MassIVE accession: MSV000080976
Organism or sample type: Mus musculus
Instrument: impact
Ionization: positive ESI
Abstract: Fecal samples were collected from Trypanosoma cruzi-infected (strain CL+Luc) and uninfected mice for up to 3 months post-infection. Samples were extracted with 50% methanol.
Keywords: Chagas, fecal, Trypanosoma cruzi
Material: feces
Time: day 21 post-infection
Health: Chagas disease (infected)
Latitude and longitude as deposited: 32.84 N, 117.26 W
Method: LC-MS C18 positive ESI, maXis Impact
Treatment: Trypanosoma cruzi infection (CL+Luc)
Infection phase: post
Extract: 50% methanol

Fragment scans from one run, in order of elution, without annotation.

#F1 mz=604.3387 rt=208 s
dominant [>20%]: 150.0953 180.1066 206.1213 275.1777 520.2824 521.2852 550.2927 551.2958
intermediate [5-20%]: 384.2320 425.2455 442.2708 454.2725 532.2808 586.3113

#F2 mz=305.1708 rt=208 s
dominant [>20%]: 70.0707 107.0544 112.0919 145.0323 177.0585
intermediate [5-20%]: 86.1033 110.0760 117.0383 130.0721 149.0658 178.0609 206.1225 216.1274 236.0248

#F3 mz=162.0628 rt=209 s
dominant [>20%]: 116.0541 144.0486 162.0593
intermediate [5-20%]: 89.0440 120.0488 134.0644
minor [<5%]: 90.0465 92.0552 94.0707 105.0493 107.0544 117.0584 129.0490 145.0525

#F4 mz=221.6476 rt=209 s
dominant [>20%]: 107.0539 162.0593
intermediate [5-20%]: 116.0540 134.0644 144.0487 148.0434 163.0619 206.1217
minor [<5%]: 108.0573

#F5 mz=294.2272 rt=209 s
dominant [>20%]: 107.0542 163.0909 181.1008 206.1216
intermediate [5-20%]: 110.0765 120.0846 131.1343 134.1006 167.0746 207.1229 267.1084 277.1920 278.0563 279.0637

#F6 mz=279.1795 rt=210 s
dominant [>20%]: 120.0853
intermediate [5-20%]: 103.0587 107.0544 121.0885 131.1348 146.0642 162.0606 235.0893 266.0938
minor [<5%]: 110.0777 147.0524 157.1115 236.0827 265.0850

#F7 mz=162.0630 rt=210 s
dominant [>20%]: 116.0540 144.0488 162.0593
intermediate [5-20%]: 89.0437 120.0493 134.0645
minor [<5%]: 90.0460 92.0549 94.0703 107.0533 117.0577 129.0495 145.0523

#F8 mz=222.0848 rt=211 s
dominant [>20%]: 162.0592
intermediate [5-20%]: 107.0540 116.0537 134.0645 144.0486 148.0435 163.0620
minor [<5%]: 206.1204

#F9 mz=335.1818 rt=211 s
dominant [>20%]: 70.0714 86.1025 112.0918 119.0524 147.0481 167.0720 175.0426 207.0696
intermediate [5-20%]: 91.0592 107.0541 162.0609 166.0918 176.0461 206.1221

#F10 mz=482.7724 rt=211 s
dominant [>20%]: 187.1479 215.1433 425.2151 481.2644
intermediate [5-20%]: 86.1015 120.0858 136.0799 158.0966 175.1231 188.1500 211.1492 213.0891 223.1102 300.1246

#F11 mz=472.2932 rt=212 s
dominant [>20%]: 137.0642 206.1213 236.1318
intermediate [5-20%]: 205.1374 207.1249 235.1479 237.1349 276.2101 277.1950 294.2205 306.2205 307.2056 324.2304 455.2566

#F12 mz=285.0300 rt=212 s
dominant [>20%]: 92.0546 108.0492 156.0156
intermediate [5-20%]: 109.0525 110.0648 130.0215
minor [<5%]: 65.0440 93.0580 120.0615 132.0181 145.0315 157.0170 158.0117 177.0603

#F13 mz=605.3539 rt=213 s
dominant [>20%]: 187.1464 206.1227 215.1432 229.1580 236.1164 244.1320 293.1171 293.1512 295.1683 313.1796 323.1619 331.1893 341.1735 359.1838

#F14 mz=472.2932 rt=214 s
dominant [>20%]: 137.0639 206.1212 236.1316
intermediate [5-20%]: 205.1372 207.1246 235.1477 237.1349 276.2103 277.1949 294.2208 306.2209 307.2053 324.2310 455.2560

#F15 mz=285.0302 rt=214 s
dominant [>20%]: 92.0544 108.0491 156.0155
intermediate [5-20%]: 109.0529 110.0640 120.0611 130.0204
minor [<5%]: 65.0449 80.0551 93.0587 132.0181 157.0183 158.0155

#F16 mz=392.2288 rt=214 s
dominant [>20%]: 86.1018 98.1015 120.0852 155.1234 171.1530 199.1480 319.1754
intermediate [5-20%]: 70.0714 86.0649 88.0815 136.0793 166.0907 200.1498 227.1420

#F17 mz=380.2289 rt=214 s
dominant [>20%]: 86.1015 120.0857 142.1264 187.1480
intermediate [5-20%]: 110.0762 136.0806 143.1227 159.0955 166.0905 188.1505 215.1422 253.1697 267.1379 279.1400

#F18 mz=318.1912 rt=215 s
dominant [>20%]: 86.1022 120.0852 130.0536 130.0687 132.0849 144.0847 159.0958 170.0652 245.1397
intermediate [5-20%]: 147.0491 188.0751 246.1428 270.0304 287.0457

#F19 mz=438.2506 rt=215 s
dominant [>20%]: 147.0481 204.1057 206.1212 277.1938 294.2206
intermediate [5-20%]: 107.0541 119.0532 148.0510 205.1367 207.1245 220.1368 275.1787 292.2048 425.2453

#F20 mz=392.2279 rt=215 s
dominant [>20%]: 86.1014 98.1018 120.0843 155.1214 171.1531 199.1483 200.1475 319.1747
intermediate [5-20%]: 136.0778 137.0643 166.0906 228.0488 235.1237 320.1784

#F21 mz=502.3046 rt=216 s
dominant [>20%]: 236.1314 307.2048
intermediate [5-20%]: 137.0639 235.1471 237.1344 250.1469 253.1577 306.2206 324.2314 485.2640
minor [<5%]: 72.0868 179.0753 308.2090 486.2701

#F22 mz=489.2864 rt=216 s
dominant [>20%]: 169.1371 229.1578 233.1352
intermediate [5-20%]: 70.0707 86.1019 110.0753 124.1176 130.0360 130.0551 130.0899 136.0788 201.1303 230.1629 234.1390

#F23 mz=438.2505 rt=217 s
dominant [>20%]: 147.0482 204.1055 206.1210 292.2049 294.2205
intermediate [5-20%]: 119.0537 148.0516 203.1213 205.1092 274.1942 275.1784 277.1938
minor [<5%]: 72.0868 293.2084

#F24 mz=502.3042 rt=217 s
dominant [>20%]: 236.1312
intermediate [5-20%]: 137.0641 162.0588 235.1469 237.1342 250.1461 253.1579 306.2209 307.2045 324.2308 485.2672
minor [<5%]: 179.0742 308.2090 325.2335

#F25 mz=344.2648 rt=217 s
dominant [>20%]: 72.0869 85.0335 86.1016 95.0907 137.1004 147.0838 185.1685 239.1303 245.1885
intermediate [5-20%]: 84.0858 109.1060 132.1057 165.0956 254.1236

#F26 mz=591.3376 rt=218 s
dominant [>20%]: 201.1267 204.0909 229.1220 229.1574 251.1428 279.1379 281.1530 299.1626 309.1469 317.1741 327.1578 345.1684 392.2190 422.2312

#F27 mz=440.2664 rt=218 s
dominant [>20%]: 147.0482 204.1056 206.1211 277.1936 294.2204
intermediate [5-20%]: 119.0533 148.0517 203.1211 205.1090 207.1241 274.1931 275.1793 292.2050
minor [<5%]: 107.0537

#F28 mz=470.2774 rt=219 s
dominant [>20%]: 145.0324 177.0583 206.1212 294.2210
intermediate [5-20%]: 107.0536 147.0487 178.0615 204.1050 207.1245 236.1319 250.1463 277.1931 455.2553 468.1594

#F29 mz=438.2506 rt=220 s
dominant [>20%]: 147.0482 204.1054 292.2047
intermediate [5-20%]: 119.0536 148.0515 205.1086 221.1316 275.1786 293.2076
minor [<5%]: 203.1213 206.1197 218.1207 274.1942 276.1817

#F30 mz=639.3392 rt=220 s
dominant [>20%]: 116.0751 120.0851 218.1061 263.1422 265.1575 279.1373 293.1523 295.1681 313.1789 323.1630 331.1890 341.1739 440.2194 470.2313

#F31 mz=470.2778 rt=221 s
dominant [>20%]: 145.0323 147.0484 177.0581 206.1210 234.1154 294.2200
intermediate [5-20%]: 178.0623 204.1054 214.1585 229.1585 236.1307 277.1938 455.2556 468.1593

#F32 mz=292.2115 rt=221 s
dominant [>20%]: 147.0487 204.1056
intermediate [5-20%]: 119.0539 120.0846 148.0511 275.1804
minor [<5%]: 107.0538 116.0748 129.1445 132.0858 145.0342 202.1114 205.1068 206.1231

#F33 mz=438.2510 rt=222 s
dominant [>20%]: 147.0482 204.1056 292.2049
intermediate [5-20%]: 119.0536 148.0517 205.1091 221.1321 275.1787 293.2082
minor [<5%]: 72.0867 203.1221 218.1212 274.1947 276.1816

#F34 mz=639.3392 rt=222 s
dominant [>20%]: 116.0753 120.0855 218.1055 263.1424 265.1575 279.1369 293.1522 295.1681 313.1785 323.1630 331.1895 341.1738 440.2207 470.2309

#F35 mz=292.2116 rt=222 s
dominant [>20%]: 147.0481 204.1046
intermediate [5-20%]: 72.0866 81.0762 91.0607 95.0902 110.0760 112.1180 119.0536 120.0880 123.1218 148.0550 205.1068 206.1194

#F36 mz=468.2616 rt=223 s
dominant [>20%]: 145.0329 147.0482 177.0585 204.1058 234.1158 292.2050
intermediate [5-20%]: 178.0616 206.1208 275.1791 294.2199 305.1892 322.2162
minor [<5%]: 293.2073 323.2184

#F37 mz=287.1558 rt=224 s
dominant [>20%]: 215.1290
intermediate [5-20%]: 92.0546 107.0551 108.0504 110.0765 130.0731 147.0487 216.1318 285.1631
minor [<5%]: 81.0734 91.0600 149.0657 156.0216 206.1208

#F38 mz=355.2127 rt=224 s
dominant [>20%]: 110.0761 120.0840 146.0647 159.0955
intermediate [5-20%]: 86.1026 103.0579 130.0703 147.0665 170.0644 192.0714 222.1299 254.1228 267.1104 268.1380

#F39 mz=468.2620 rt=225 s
dominant [>20%]: 145.0330 147.0483 177.0588 204.1049 234.1157 292.2045
intermediate [5-20%]: 178.0622 206.1210 235.1187 275.1785 293.2074 305.1897 322.2156
minor [<5%]: 119.0539

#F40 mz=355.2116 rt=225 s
dominant [>20%]: 86.1023 110.0765 120.0841 130.0696 146.0640 159.0952
intermediate [5-20%]: 103.0578 105.0745 132.0856 166.0676 170.0647 192.0677 201.1295 249.1040

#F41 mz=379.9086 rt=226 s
dominant [>20%]: 86.1015 110.0759 120.0851 121.0882 180.1071 187.1470
intermediate [5-20%]: 72.0876 126.0242 147.1221 175.1224 177.0580 185.1703 215.1432 251.1551

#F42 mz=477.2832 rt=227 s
dominant [>20%]: 116.0752 120.0854 187.1482 215.1431 263.1429
intermediate [5-20%]: 86.1018 126.0266 188.1513 264.1462 354.2299
minor [<5%]: 142.1265 147.1202 175.1156 193.1265

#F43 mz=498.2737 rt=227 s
dominant [>20%]: 145.0331 177.0589 234.1157 322.2152
intermediate [5-20%]: 148.0084 178.0612 235.1203 251.1421 305.1900 323.2196
minor [<5%]: 236.1306 248.1332 324.2282 495.2949

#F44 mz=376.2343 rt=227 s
dominant [>20%]: 70.0715 86.1016 120.0857 217.1408 263.1422 303.1452
intermediate [5-20%]: 110.0772 166.0908 183.1534 188.0710 219.1520 229.1568 264.1456 279.1776

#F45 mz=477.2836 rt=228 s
dominant [>20%]: 116.0751 120.0851 187.1481 215.1426 263.1425
intermediate [5-20%]: 86.1015 188.1506
minor [<5%]: 101.0752 121.0891 126.0266 142.1271 216.1458 264.1456 354.2304

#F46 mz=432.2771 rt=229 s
dominant [>20%]: 86.1018 136.0801 147.1169 187.1108 279.1008
intermediate [5-20%]: 130.0907 159.0957 215.1048 216.1257 249.1627 251.1048 260.2001 328.1899 378.1683

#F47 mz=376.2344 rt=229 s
dominant [>20%]: 70.0721 86.1014 120.0853 185.1684 263.1425
intermediate [5-20%]: 72.0871 104.0575 110.0761 121.0894 172.1201 217.1403 229.1566 264.1452 303.1467

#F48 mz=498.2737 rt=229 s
dominant [>20%]: 145.0327 177.0582 234.1173 322.2162
intermediate [5-20%]: 86.1019 120.0866 136.0810 148.0068 178.0615 236.1282 305.1890 323.2194 495.2978 496.2478

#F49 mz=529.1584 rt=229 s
dominant [>20%]: 162.0597 177.0585 178.0545
intermediate [5-20%]: 110.0745 120.0853 136.0804 163.0612 190.0535 201.1259 207.0676 208.0651 213.1265 225.1636 263.1425

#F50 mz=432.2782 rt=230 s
dominant [>20%]: 86.1019 136.0799 147.1174 187.1118 215.1068 279.0996
intermediate [5-20%]: 129.1057 130.0899 137.0843 159.0954 216.1268 251.1046 260.2008 378.1707

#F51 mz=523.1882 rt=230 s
dominant [>20%]: 177.0587 267.1737
intermediate [5-20%]: 137.0642 145.0329 178.0614 248.1314 250.1460 257.0148 268.1777 345.1136
minor [<5%]: 146.0354 251.1509 265.1580 328.0878

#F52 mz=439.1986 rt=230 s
dominant [>20%]: 137.0645 147.0484 177.0591 201.0588 204.1057 206.1220 229.1592 244.0637 265.0888 292.2038 323.0951 422.1635 423.1648 439.1941

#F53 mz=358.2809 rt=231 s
dominant [>20%]: 86.1018 199.1823
intermediate [5-20%]: 84.0848 96.0505 105.0769 120.0871 130.0703 130.0914 146.0650 151.0816 216.1260 234.1533 245.1896 282.0275

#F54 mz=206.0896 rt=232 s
dominant [>20%]: 128.0538 146.0643
intermediate [5-20%]: 132.0486 147.0669
minor [<5%]: 118.0692 129.0550

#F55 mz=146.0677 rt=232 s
dominant [>20%]: 91.0598 128.0537 129.0497 146.0639
intermediate [5-20%]: 105.0493 117.0610 118.0686 130.0458
minor [<5%]: 75.0285 77.0440 92.0624 101.0428 103.0605 119.0561

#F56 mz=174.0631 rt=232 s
dominant [>20%]: 128.0538 129.0602 132.0485 146.0644
intermediate [5-20%]: 91.0580 95.0550 99.0069 102.0493 117.0618 118.0682 130.0694 133.0539 147.0665 150.0207

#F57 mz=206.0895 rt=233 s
dominant [>20%]: 128.0536 146.0640
intermediate [5-20%]: 132.0482 147.0671
minor [<5%]: 118.0695 129.0549

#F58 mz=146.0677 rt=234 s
dominant [>20%]: 91.0597 128.0538 129.0500
intermediate [5-20%]: 77.0427 95.0549 101.0429 105.0485 117.0611 118.0688 119.0533 130.0435

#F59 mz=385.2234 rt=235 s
dominant [>20%]: 107.0538 180.1059 220.1364 237.1619
intermediate [5-20%]: 149.0630 221.1389 238.1653
minor [<5%]: 72.0873 86.1019 108.0577 121.0717 146.0645 147.0498 181.1070

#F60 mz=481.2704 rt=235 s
dominant [>20%]: 85.0338 126.0264 225.1624 231.1634 356.2455
intermediate [5-20%]: 144.1060 149.1372 167.1464 181.1374 269.1780 302.1436 320.1546 355.2616 357.2490
